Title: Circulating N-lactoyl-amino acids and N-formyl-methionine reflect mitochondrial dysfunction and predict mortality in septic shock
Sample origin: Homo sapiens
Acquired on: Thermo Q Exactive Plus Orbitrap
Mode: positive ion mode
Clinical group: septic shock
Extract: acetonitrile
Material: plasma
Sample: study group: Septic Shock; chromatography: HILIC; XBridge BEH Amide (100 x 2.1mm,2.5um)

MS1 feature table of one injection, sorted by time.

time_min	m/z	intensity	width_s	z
6.88	370.999	6.5e4	39	-
6.88	711.062	6.1e4	10	-
6.88	390.982	6.0e4	18	-
6.88	351.188	5.9e4	6	-
6.88	198.037	5.4e4	10	-
6.88	192.050	4.9e4	19	-
6.90	114.091	4.4e5	104	-
6.90	257.074	3.7e5	11	1
6.90	176.103	1.4e5	17	-
6.90	419.177	9.9e4	11	-
6.90	394.145	6.6e4	4	-
6.90	109.060	6.4e4	32	-
6.92	343.192	9.1e5	6	1
6.92	381.025	1.2e5	34	-
6.92	555.053	1.1e5	21	-
6.92	450.158	8.9e4	6	-
6.92	156.071	8.4e4	23	-
6.92	342.188	6.6e4	6	-
6.92	350.228	4.9e4	6	-
6.92	289.071	4.6e4	68	-
6.94	129.102	6.5e5	9	1
6.94	157.074	1.4e5	27	-
6.94	227.064	6.7e4	11	-
6.94	281.048	5.4e4	38	-
6.96	295.150	8.4e5	9	1
6.96	301.170	3.7e5	10	-
6.96	331.147	2.2e5	11	1
6.96	365.105	1.4e5	19	-
6.96	148.080	1.1e5	28	-
6.96	347.121	9.4e4	11	-
6.96	132.085	9.4e4	14	-
6.96	211.069	9.3e4	11	-
6.96	478.991	6.4e4	21	-
6.96	93.045	5.6e4	21	-
6.96	82.052	5.3e4	38	-
6.96	130.159	5.2e4	285	-
6.96	232.140	4.6e4	6	-
6.99	359.124	1.4e5	68	-
6.99	381.079	8.1e4	16	-
6.99	198.085	5.6e4	20	-
6.99	203.053	5.5e4	39	-
6.99	353.141	5.0e4	9	-
6.99	119.082	4.7e4	40	-
7.01	239.139	6.1e4	9	-
7.03	430.161	8.3e4	43	-
7.03	155.043	7.6e4	28	-
7.03	332.193	5.2e4	8	-
7.03	403.007	4.8e4	41	-
7.03	205.068	4.5e4	42	-
7.05	309.165	9.9e5	8	1
7.05	315.186	4.2e5	10	1
7.05	236.998	3.5e5	78	1
7.05	169.058	2.6e5	29	-
7.05	291.155	1.3e5	11	-
7.05	185.032	1.0e5	20	-
7.05	297.175	5.7e4	11	-
7.05	247.140	5.1e4	8	-
7.07	139.050	6.9e4	51	-
7.07	142.939	6.6e4	67	-
7.07	375.098	5.7e4	44	-
7.07	278.117	4.7e4	20	-
7.07	472.986	4.7e4	72	-
7.09	122.081	9.2e5	92	-
7.09	178.059	5.0e5	35	1
7.09	137.071	1.8e5	76	1
7.09	241.031	1.3e5	21	-
7.09	194.033	1.2e5	26	-
7.09	522.202	6.3e4	18	-
7.09	252.972	6.1e4	77	-
7.09	543.132	5.1e4	15	-
7.11	527.158	1.1e5	15	1
7.13	108.056	6.2e4	81	-
7.18	266.161	1.3e5	8	-
7.18	242.090	9.8e4	12	-
7.18	204.134	9.0e4	10	-
7.18	275.117	8.3e4	14	-
7.18	225.123	8.2e4	8	-
7.20	226.116	1.8e5	12	-
7.20	258.980	1.6e5	72	-
7.20	164.921	9.7e4	70	-
7.20	724.722	8.4e4	12	2
7.24	302.135	6.7e4	13	-
7.26	196.118	3.4e5	12	1
7.26	280.962	6.1e4	67	-
7.35	130.050	6.2e5	152	-
7.35	144.927	5.4e5	31	-
7.35	184.073	1.4e5	20	-
7.35	304.161	6.0e4	9	-
7.44	263.160	7.3e5	13	1
7.48	285.142	9.2e4	13	-
7.48	78.956	5.9e4	86	-
7.48	245.149	5.7e4	13	-
7.50	144.927	5.7e5	38	-
7.50	118.123	4.7e5	109	-
7.50	186.912	2.3e5	62	-
7.50	168.946	2.1e5	61	-
7.50	234.918	2.0e5	60	-
7.50	226.988	8.1e4	67	-
7.50	250.949	7.3e4	62	-
7.50	250.892	6.9e4	67	-
